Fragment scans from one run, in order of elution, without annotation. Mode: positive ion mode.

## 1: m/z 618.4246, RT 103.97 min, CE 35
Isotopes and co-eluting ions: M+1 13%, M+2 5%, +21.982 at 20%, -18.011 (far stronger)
      m/z    I(rel)
-------------------
 212.1556         6
 221.1536         9
 222.1740        11
 225.0525         5
 233.0288         8
 247.2382         8
 254.2067         6
 268.2129         7
 280.1796         5
 286.3071        24
 287.2832        12
 311.3621         8
 379.3823        13
 402.3115         9
 413.4762         6
 418.2841         5
 432.3285         9
 446.5293         7
 515.9295         6
 524.8087         8
 525.5095         8
 526.4011        21
 530.3543         6
 559.9053         8
 560.5202        14
 564.6188         7
 582.3812         9
 600.3627       100

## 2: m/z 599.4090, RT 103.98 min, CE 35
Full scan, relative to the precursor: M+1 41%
      m/z    I(rel)
-------------------
 207.1549         4
 209.1092         5
 210.1801         3
 221.0938        12
 222.1162        11
 223.2371         4
 224.1505         4
 286.1247         3
 301.2195         4
 312.1967         4
 378.3641         5
 379.2916         3
 391.2764         4
 392.2085         5
 393.3148         6
 419.3998         4
 442.1083         5
 443.3177         6
 495.3300         5
 507.3366         4
 508.3266        32
 509.3367       100
 521.4523         4
 527.3276         4
 543.4977         3
 565.4123        11
 582.8562         9
 583.5102        74

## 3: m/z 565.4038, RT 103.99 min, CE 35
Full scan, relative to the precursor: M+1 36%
      m/z    I(rel)
-------------------
 185.0845        20
 209.0571        22
 212.9893        18
 222.8109        18
 265.3020        18
 272.0708        22
 273.1128        23
 281.2792        30
 309.3641        17
 311.2603        24
 312.2704        21
 357.2863        28
 371.4459        20
 385.3821        31
 386.3417        17
 460.3210        17
 473.4503        31
 474.4738        52
 485.6570        17
 493.2375        18
 494.2714        21
 507.3378        56
 508.3132        97
 509.3594        56
 510.3976        24
 547.4219        72
 548.3391       100
 549.3157        48

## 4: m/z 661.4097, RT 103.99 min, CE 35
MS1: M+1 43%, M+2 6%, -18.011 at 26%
      m/z    I(rel)
-------------------
 207.0446         5
 221.1140        16
 233.2345         6
 247.2821        12
 286.2977         8
 289.1261         6
 297.2834         4
 299.1192         5
 312.2188        10
 313.3510         5
 329.3558         7
 345.3075        16
 381.1696         7
 382.2328        18
 411.2886        13
 437.3889        21
 513.0555         5
 523.2585        10
 569.4295        18
 573.5763         4
 579.3105         7
 597.4733        22
 601.2194         9
 603.3744         4
 605.2780         5
 615.4632       100
 642.7481         4
 643.5004        30

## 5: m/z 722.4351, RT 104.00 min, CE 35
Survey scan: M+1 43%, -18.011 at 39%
      m/z    I(rel)
-------------------
 221.0655        24
 233.0614        61
 235.0429        27
 248.9344        20
 263.0819         8
 264.9927        13
 277.0913        92
 308.9902        11
 316.9671         7
 321.0192        37
 364.9730         7
 406.0195         8
 406.9250       100
 408.3484         7
 409.0194        10
 450.4145        51
 451.1389        55
 482.6862         7
 491.2945         7
 494.9390        11
 513.4978        11
 514.2539        18
 558.0004        27
 587.2825         9
 633.5455         7
 661.4443        21
 703.4005        13
 704.3341         9

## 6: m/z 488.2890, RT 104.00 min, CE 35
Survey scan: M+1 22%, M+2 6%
      m/z    I(rel)
-------------------
 147.8491        16
 189.1347        10
 207.1545        18
 208.2220        11
 221.1305        34
 222.1400        35
 222.9503         8
 251.0769       100
 252.1498        63
 282.9788        17
 308.2919        14
 321.0736        11
 338.0363        14
 338.8255        20
 340.0627        14
 359.1788        10
 373.1573        10
 381.0514        22
 381.8585        22
 389.4135        11
 391.2638        20
 401.1762        52
 415.2635        11
 427.3846        11
 431.4659        41
 433.0601        20
 445.4220        35
 471.3666        76

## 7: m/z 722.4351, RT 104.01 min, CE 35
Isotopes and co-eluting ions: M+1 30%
      m/z    I(rel)
-------------------
 221.0498        20
 222.0959         5
 231.2131         6
 233.0306        54
 235.0377        25
 248.8701        14
 264.9777        15
 266.0823         8
 277.0701        71
 278.8589         8
 293.0292         8
 308.9497        10
 320.8359        26
 362.9854         8
 364.9133        10
 405.4056         5
 406.8778       100
 449.9434        13
 450.8124        76
 494.7008         7
 514.1888        17
 558.2845        13
 587.1584         8
 588.4048         5
 647.4879         6
 661.4026        15
 703.6719         6
 704.5862         6

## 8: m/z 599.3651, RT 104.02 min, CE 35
      m/z    I(rel)
-------------------
 207.1040         4
 209.2119         3
 221.0575        16
 223.1884         3
 225.1537         3
 233.2209         3
 247.2068         3
 263.2065         2
 273.2596         2
 275.1695         3
 281.3056         6
 287.2860         3
 299.1227         6
 359.3173         3
 364.2407         4
 365.1625         4
 373.3742         4
 377.3117         6
 391.1823         6
 401.4115         2
 415.3666         5
 441.3465         7
 489.4634         5
 493.3382         4
 507.3498       100
 525.3499         3
 563.3794         7
 581.3636        46

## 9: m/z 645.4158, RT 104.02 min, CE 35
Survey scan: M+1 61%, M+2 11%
      m/z    I(rel)
-------------------
 279.3401        36
 286.1029        27
 363.1103        18
 389.3362        35
 419.3141        29
 452.6641        25
 460.3904        57
 487.5363        31
 497.3951        25
 517.7014        27
 543.5641        22
 544.8544        43
 557.4185        78
 563.2923        16
 584.8229        81
 587.3540       100
 599.2104        36
 600.8763        22
 602.7791        23
 609.6446        22
 615.7084        68
 617.3972        33
 627.4078        66

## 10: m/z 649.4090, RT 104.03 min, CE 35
      m/z    I(rel)
-------------------
 237.2642         9
 251.1613        12
 255.3052        10
 287.3227         7
 371.2769         8
 387.3507        12
 393.3768         9
 421.5013         6
 433.0654         6
 448.4105         7
 451.3215        12
 485.2537         6
 519.3049        11
 533.1342         7
 537.5722        14
 547.6959         6
 551.2692         9
 561.3776         9
 575.5060        10
 577.1657         6
 587.1256        28
 589.5974        19
 590.8735        13
 591.5007        10
 593.3331        31
 613.2099         8
 616.8293         7
 631.5405       100

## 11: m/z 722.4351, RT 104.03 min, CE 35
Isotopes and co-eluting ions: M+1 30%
      m/z    I(rel)
-------------------
 221.0970        25
 222.0628        13
 233.0206        58
 234.0029        10
 234.9897        42
 248.9235        20
 264.9117        20
 266.0712        23
 277.0641       100
 278.0959        26
 279.0266        11
 292.9460        14
 309.1544        12
 320.9580        20
 322.0605        13
 364.2934         9
 365.0685        10
 406.4748        29
 407.0815        71
 407.9594        36
 450.1869        11
 450.8273        83
 451.7850        49
 514.1865        22
 558.2475        14
 559.1526         8
 663.6044        10
 705.3959        10

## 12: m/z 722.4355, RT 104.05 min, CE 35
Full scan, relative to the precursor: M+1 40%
      m/z    I(rel)
-------------------
 216.8589        11
 221.1461        14
 222.0739         7
 232.9756        50
 233.9606        12
 234.9985        28
 248.9109        23
 264.9425        15
 266.1314        13
 277.0269       100
 278.0944        24
 279.0526         8
 292.9011        11
 308.9404         9
 320.8792        18
 364.9465        12
 406.3280        28
 406.9604        78
 407.9040        30
 450.3213        31
 451.0307        63
 451.9269        21
 494.7526         8
 513.9693        19
 557.9950        14
 559.1066         9
 663.4151         9
 704.7206        10

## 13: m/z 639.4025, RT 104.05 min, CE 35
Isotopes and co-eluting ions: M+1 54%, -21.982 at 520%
      m/z    I(rel)
-------------------
 383.3181         2
 441.3065         4
 475.1473         4
 489.4558         7
 533.3732         9
 547.4789        19
 581.3537       100
 621.6250         5

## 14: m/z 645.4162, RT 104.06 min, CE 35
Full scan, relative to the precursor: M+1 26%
      m/z    I(rel)
-------------------
 251.0938        24
 253.0824        18
 281.2365         7
 349.3094        15
 429.3799        12
 431.4124        11
 437.3248        14
 439.0640        12
 444.9794         9
 455.2881        14
 527.5958        13
 530.7067        20
 531.6445         8
 535.5977        10
 557.4320        37
 567.3453        25
 573.5704        15
 584.5382        18
 585.5477        18
 586.6862        43
 587.5909       100
 589.1852        31
 601.0444        61
 613.0692         7
 615.7926        13
 617.2537        13
 627.0538        31
 627.6665        45

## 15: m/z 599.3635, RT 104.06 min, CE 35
      m/z    I(rel)
-------------------
 203.0557         3
 207.1293         4
 209.1065         4
 221.0772        16
 223.1360         2
 233.2118         3
 237.2236         3
 247.1857         3
 263.1079         2
 273.2005         3
 281.1941         5
 285.1316         3
 287.2498         3
 299.2213         5
 359.1283         3
 364.3303         3
 365.3726         3
 373.2917         3
 377.3119         5
 391.3844         6
 401.3649         3
 415.3061         3
 441.3524         7
 489.4646         4
 493.4685         6
 507.2935       100
 563.5051         8
 581.3945        49

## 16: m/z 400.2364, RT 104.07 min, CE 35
      m/z    I(rel)
-------------------
 222.0745         2
 280.2028         2
 341.4203         2
 342.2165         5
 344.2338         3
 382.3080         7
 384.9759       100

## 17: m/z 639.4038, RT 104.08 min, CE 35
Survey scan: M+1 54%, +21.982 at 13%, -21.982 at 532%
      m/z    I(rel)
-------------------
 441.3778         2
 475.4231         4
 489.4924         6
 510.3367         2
 533.4484         7
 547.4912        10
 579.3325         3
 581.4926       100
 583.3565         2
 621.3852         9

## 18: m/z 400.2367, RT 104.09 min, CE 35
      m/z    I(rel)
-------------------
 142.9775         2
 228.2814         4
 264.1980         3
 266.7524         3
 311.7957         4
 313.2609         4
 345.8459         2
 382.4379         4
 383.3052         3
 384.9884       100

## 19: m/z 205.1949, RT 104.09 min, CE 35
      m/z    I(rel)
-------------------
  80.9919         4
  95.0207        19
 106.9868         5
 109.0503        25
 121.0304        15
 123.0849        10
 135.0979        38
 149.0649       100
 163.0672        11
 177.1074         2

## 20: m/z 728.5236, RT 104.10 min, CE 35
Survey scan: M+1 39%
      m/z    I(rel)
-------------------
 230.9500        17
 275.1364        78
 276.2280        32
 436.3271        16
 467.5450        16
 477.0648        19
 479.4252        17
 480.3138       100
 481.2773        29
 500.5759        14
 520.2682        16
 521.2426        20
 523.3253        41
 524.2453        92
 525.1084        17
 565.4628        36
 576.4531        13
 578.8289        13
 598.5840        15
 639.6015        27
 667.7090        36
 668.6711        25
 669.5876        19
 670.6434        34
 681.4538        14
 709.6619        54
 710.3442        27
 711.2707        44

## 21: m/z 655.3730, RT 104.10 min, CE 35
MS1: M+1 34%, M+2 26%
      m/z    I(rel)
-------------------
 309.1259         3
 353.2820         3
 368.1031         2
 384.3383         4
 423.3385         2
 439.1534         3
 441.2089         2
 447.3698         3
 449.3873         2
 474.2840         4
 477.1661         2
 487.0455         3
 491.3633         5
 495.2656         4
 505.5118         3
 509.3354         2
 511.2923         3
 539.3021         5
 541.2490         3
 549.3438        18
 563.4195        23
 567.3869         3
 581.2258         3
 593.5244         2
 595.3971         8
 597.3105       100
 636.5401         2
 637.5126        12

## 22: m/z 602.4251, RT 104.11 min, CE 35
      m/z    I(rel)
-------------------
 221.2804         8
 222.1808        16
 223.0645        10
 264.2224         8
 274.2707         6
 287.2582         5
 301.2817         6
 338.3973         5
 339.3270         5
 354.2452         5
 361.4379         4
 377.2773         5
 379.2415         6
 380.2883         6
 393.3265         7
 414.4069         6
 443.2791         5
 492.4058         5
 509.2986        47
 510.5038        68
 521.4406         6
 522.3797        13
 544.5549         9
 547.7333         6
 566.4401        16
 582.2653         4
 584.4244       100
 585.3898         7

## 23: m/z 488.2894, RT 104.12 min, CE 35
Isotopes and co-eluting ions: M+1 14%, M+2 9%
      m/z    I(rel)
-------------------
 147.0569         4
 163.1417         8
 191.0943         3
 197.2302         4
 207.0644        13
 211.1677         2
 221.1408        11
 238.8790         4
 251.0279       100
 277.3335         3
 295.0226         3
 338.8669         9
 380.3061         7
 380.9765        26
 395.1627         3
 399.9242         4
 400.8273         6
 412.6659         2
 414.1497         3
 430.4130         2
 444.4655         2
 445.7294         2
 453.2324         3
 469.7386         2
 470.5709        10
 471.3229         6

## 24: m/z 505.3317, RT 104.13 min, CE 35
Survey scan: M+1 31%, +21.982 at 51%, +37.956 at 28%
      m/z    I(rel)
-------------------
 209.1423         9
 239.2358         6
 268.1812         7
 269.0813        10
 271.0481         6
 282.8264        16
 309.3213         7
 317.7882         8
 329.3216         9
 354.0903        19
 355.2453         8
 361.1689         6
 363.2809         8
 365.1912         6
 403.1905        29
 405.3620        16
 417.3602        46
 429.2983        11
 431.3016        39
 443.5208        31
 445.3254        67
 447.2769        77
 459.3195        26
 461.3996        23
 469.3958        26
 473.5568         8
 487.2779       100
 487.9826        11

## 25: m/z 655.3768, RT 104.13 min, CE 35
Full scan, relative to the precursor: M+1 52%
      m/z    I(rel)
-------------------
 253.1524         3
 330.9930         3
 382.9238         3
 384.2320         8
 393.2147         3
 402.3954         3
 409.3416         3
 423.2629         5
 457.4595         3
 467.0978         3
 469.0502         3
 491.3845         5
 511.3809         5
 531.3839         4
 539.4305         6
 545.2369         4
 549.4478        14
 555.4866         3
 563.3626        28
 566.4570         3
 567.4615         5
 581.3409         4
 595.4370         8
 597.4065       100
 605.2146         4
 623.2057         4
 636.3505         3
 637.3676        16

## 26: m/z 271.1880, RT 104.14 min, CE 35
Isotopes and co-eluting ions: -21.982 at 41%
      m/z    I(rel)
-------------------
  80.9223         3
 123.0957         3
 133.0681         3
 144.9966        10
 149.1827         7
 151.0012         9
 153.0572        12
 154.1910        10
 158.1221       100
 162.9448         3
 184.0542         4
 187.0942         5
 189.2122         5
 199.2049        13
 211.1501        15
 215.2506        32
 225.2189         5
 229.2257        20
 241.0666         4
 242.2524         6
 243.2407         8
 253.1101        67
 254.0526        12
 256.1302        92
 257.0832        14

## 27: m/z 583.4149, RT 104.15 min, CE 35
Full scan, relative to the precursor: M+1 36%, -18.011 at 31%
      m/z    I(rel)
-------------------
 195.1476         3
 207.1161         3
 209.2325         4
 221.0505         8
 223.2136         2
 233.1938         2
 239.1610         3
 247.1985         2
 249.1511         2
 261.3229         2
 265.2142         2
 275.2443         5
 281.1783         3
 283.2227         4
 291.3594         3
 295.2641         3
 297.2193         2
 335.3395         2
 357.3841         6
 375.3363         9
 403.2997        12
 491.4086         7
 509.3808         6
 523.5676         2
 525.4337         2
 527.3595         4
 547.4451        12
 565.3502       100

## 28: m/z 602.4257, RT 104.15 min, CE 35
      m/z    I(rel)
-------------------
 207.2329         5
 221.2809         9
 222.2733         7
 223.1374        14
 233.0492         7
 238.0919         9
 283.1721         5
 301.0352         5
 353.2225         9
 354.3120        12
 366.3229         8
 389.3227         6
 391.4540         5
 392.2697         9
 393.2012         5
 420.8036         5
 448.3621         6
 507.5921         7
 508.3804         7
 509.3927        30
 510.4288        51
 521.3499         6
 522.4565         9
 528.3737         6
 544.4389         6
 566.6006        17
 569.5331         8
 584.3431       100

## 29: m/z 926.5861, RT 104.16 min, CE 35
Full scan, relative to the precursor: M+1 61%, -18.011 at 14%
      m/z    I(rel)
-------------------
 303.2107        18
 488.3331        17
 792.4874        31
 812.9774        14
 839.1298        31
 850.9070        41
 864.6198        35
 867.9033        20
 868.9628        46
 881.0512        25
 882.1122        38
 909.0148       100
 920.4700        21

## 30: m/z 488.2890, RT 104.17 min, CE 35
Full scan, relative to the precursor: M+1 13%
      m/z    I(rel)
-------------------
 162.9859         3
 195.1111         3
 207.0690        14
 214.9950         4
 221.0353         5
 227.1943         5
 251.1071       100
 266.2383         3
 323.2902         7
 338.8643        11
 340.2314         6
 344.8795         6
 356.3750         3
 380.6879        38
 381.4706         7
 388.2666         5
 389.3055         5
 394.0278         3
 400.3804         4
 413.6796         3
 414.4227         6
 427.2941         3
 444.2808         4
 457.3290         5
 469.2881         6
 470.2835        20
 471.1921         7
 473.1273         4

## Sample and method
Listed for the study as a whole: Petroselinum crispum, blank sample
MS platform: LTQ-FT (Thermo Fisher Scientific)
Sample: treatment: greenhouse grown, 15N labeled; tissue: shoot; organism: Petroselinum crispum; cultivar: Paramount
Project: LC-MS analysis of parsley
Repository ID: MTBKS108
